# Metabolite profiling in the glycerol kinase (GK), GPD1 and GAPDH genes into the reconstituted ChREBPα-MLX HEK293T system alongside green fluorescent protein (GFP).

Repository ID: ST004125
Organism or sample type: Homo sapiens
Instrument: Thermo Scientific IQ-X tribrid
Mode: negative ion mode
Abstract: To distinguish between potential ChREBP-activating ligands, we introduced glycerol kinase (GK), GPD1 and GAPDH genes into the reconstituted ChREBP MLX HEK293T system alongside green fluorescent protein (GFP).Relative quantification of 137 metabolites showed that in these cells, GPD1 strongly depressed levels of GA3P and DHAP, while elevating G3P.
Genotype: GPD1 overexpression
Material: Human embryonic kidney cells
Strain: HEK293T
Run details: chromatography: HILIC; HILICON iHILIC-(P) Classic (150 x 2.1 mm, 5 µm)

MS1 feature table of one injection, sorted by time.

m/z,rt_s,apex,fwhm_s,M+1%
233.103,389,3.3e4,7,-
267.072,389,3.3e4,8,-
188.093,389,3.3e4,6,-
170.833,389,3.2e4,5,-
184.061,389,3.2e4,9,-
138.020,389,3.1e4,8,-
275.054,389,3.1e4,6,-
383.122,389,3.1e4,4,-
302.136,389,3.0e4,6,-
263.071,389,2.9e4,6,-
206.050,389,2.9e4,6,-
200.056,389,2.8e4,9,-
230.103,389,2.7e4,6,-
174.041,389,2.7e4,6,-
261.098,389,2.7e4,6,-
125.036,389,2.6e4,13,-
129.032,389,2.6e4,6,-
277.104,389,2.5e4,6,-
318.978,389,2.3e4,10,-
103.023,389,2.3e4,6,-
192.034,389,2.3e4,5,-
191.056,389,2.2e4,7,-
188.056,389,2.1e4,9,-
100.004,389,2.0e4,9,-
123.020,389,1.9e4,6,-
155.071,389,1.9e4,9,-
72.993,389,1.8e4,11,-
143.046,389,1.8e4,7,-
342.131,389,1.7e4,6,-
268.105,389,1.6e4,6,-
259.082,389,1.5e4,11,-
212.979,389,1.5e4,7,-
238.108,389,1.4e4,7,-
115.040,391,2.2e5,6,-
157.062,391,1.5e5,23,8
134.895,391,1.5e5,6,-
88.004,391,1.4e5,7,-
163.040,391,1.2e5,6,-
120.012,391,7.0e4,6,-
203.092,391,6.9e4,6,-
285.045,391,6.4e4,15,-
253.047,391,5.7e4,6,-
191.067,391,5.7e4,6,-
261.109,391,5.6e4,6,-
85.004,391,5.2e4,6,-
189.077,391,4.4e4,19,-
273.121,391,4.3e4,6,-
136.892,391,4.3e4,7,-
219.087,391,4.3e4,7,-
93.035,391,4.2e4,6,-
119.050,391,3.6e4,6,-
304.061,391,3.2e4,6,-
233.067,391,2.9e4,6,-
141.980,391,2.1e4,6,-
285.120,391,1.9e4,7,-
181.063,391,1.9e4,8,-
135.895,391,1.7e4,7,-
104.035,391,1.5e4,9,-
134.061,391,1.5e4,11,-
355.105,392,1.3e5,6,-
341.172,392,1.0e5,6,-
325.094,392,6.1e4,4,-
369.121,392,5.6e4,7,-
259.104,392,2.7e4,6,-
116.900,392,2.1e4,7,-
279.089,392,1.6e4,13,-
324.098,392,1.5e4,6,-
89.027,394,2.1e5,16,-
228.051,394,9.3e4,7,-
222.098,394,7.2e4,7,-
114.902,394,6.9e4,24,-
211.083,394,5.5e4,4,-
114.059,394,4.6e4,20,-
181.075,394,4.1e4,9,-
160.098,394,3.1e4,7,-
203.103,394,2.4e4,6,-
117.075,394,1.9e4,23,-
250.129,394,1.7e4,6,-
177.040,395,1.9e5,7,-
131.046,395,1.4e5,15,-
164.071,395,9.6e4,24,-
271.103,395,2.7e4,9,-
148.044,395,2.6e4,24,-
163.061,395,2.5e4,15,-
261.055,397,9.0e4,7,-
398.098,397,8.8e4,6,-
164.038,397,5.7e4,6,-
111.009,397,3.9e4,17,-
219.027,397,3.2e4,9,-
95.061,397,2.5e4,7,-
217.065,397,1.9e4,10,-
89.031,397,1.5e4,16,-
139.051,397,1.4e4,20,-
250.093,398,2.3e5,6,9
159.066,398,1.1e5,9,11
88.040,398,1.1e5,29,-
95.980,398,5.1e4,23,-
89.028,398,4.0e4,18,-
236.077,398,3.7e4,7,-
369.084,398,2.7e4,6,-
206.103,398,2.6e4,7,-
484.148,398,2.4e4,6,-
236.114,398,2.4e4,6,-
110.025,398,1.9e4,23,-
132.066,398,1.5e4,9,-
355.105,400,2.0e5,6,12
290.088,400,1.9e5,7,12
617.204,400,1.3e5,6,-
170.046,400,7.0e4,6,-
145.050,400,6.2e4,7,-
354.109,400,5.1e4,6,-
470.168,400,4.6e4,6,-
172.061,400,4.2e4,18,-
589.209,400,3.9e4,6,-
144.103,400,3.5e4,7,-
96.977,400,3.1e4,29,-
96.009,400,3.1e4,29,-
127.040,400,3.0e4,7,-
156.066,400,2.9e4,7,-
116.900,400,2.5e4,14,-
366.121,400,1.9e4,7,-
101.061,400,1.8e4,15,-
98.061,400,1.8e4,7,-
122.025,400,1.7e4,26,-
100.986,400,1.5e4,20,-
179.035,400,1.4e4,7,-
175.025,400,1.4e4,7,-
469.172,400,1.3e4,9,-
498.163,401,8.2e4,7,-
445.157,401,6.4e4,6,-
143.071,401,4.4e4,12,-
696.143,401,1.8e4,6,-
346.055,401,1.4e4,11,-
320.092,403,1.9e5,6,11
321.049,403,1.2e5,8,11
230.013,403,6.6e4,6,-
202.083,403,5.0e4,6,-
235.021,403,4.5e4,6,-
201.040,403,3.6e4,9,-
251.070,403,3.2e4,8,-
270.812,403,2.7e4,33,-
157.014,403,2.5e4,9,-
399.131,403,2.4e4,6,-
417.108,403,2.2e4,6,-
199.025,403,1.7e4,8,-
112.017,403,1.5e4,6,-
360.087,403,1.5e4,8,-
253.093,404,9.3e4,8,-
289.069,404,5.0e4,6,-
369.098,404,4.3e4,8,-
199.072,404,3.8e4,8,-
374.085,404,3.7e4,8,-
191.056,404,3.6e4,11,-
248.023,404,3.5e4,6,-
294.022,404,2.2e4,8,-
291.066,404,1.9e4,8,-
200.056,404,1.7e4,9,-
234.044,404,1.7e4,6,-
289.104,404,1.5e4,6,-
247.040,404,1.5e4,8,-
160.949,404,1.4e4,21,-
175.061,406,2.0e5,6,7
161.057,406,1.7e5,6,-
116.959,406,5.8e4,21,-
208.934,406,5.8e4,8,-
358.082,406,4.3e4,8,-
172.958,406,3.7e4,12,-
157.050,406,3.2e4,27,-
259.093,406,3.1e4,6,-
170.997,406,2.4e4,12,-
210.931,406,2.3e4,9,-
173.093,407,2.1e5,8,8
267.065,407,1.9e5,9,9
166.054,407,5.8e4,21,-
223.025,407,4.6e4,8,-
140.996,407,4.0e4,24,-
194.906,407,3.7e4,9,-
194.046,407,3.5e4,8,-
327.086,407,3.1e4,8,-
205.035,407,2.7e4,9,-
193.035,407,2.5e4,8,-
206.075,407,2.5e4,14,-
358.125,407,2.1e4,15,-
330.061,407,1.9e4,8,-
116.928,407,1.8e4,12,-
330.130,407,1.6e4,9,-
161.045,409,1.9e5,11,-
282.065,409,1.8e5,9,9
275.088,409,9.6e4,8,12
265.148,409,7.6e4,12,-
281.081,409,5.6e4,9,9
264.054,409,5.3e4,8,-
275.054,409,5.1e4,11,-
229.083,409,4.8e4,12,-
214.072,409,4.3e4,11,-
195.055,409,3.9e4,21,-
217.083,409,3.8e4,11,-
117.056,409,2.9e4,12,-
377.002,409,2.3e4,8,-
162.023,409,2.1e4,9,-
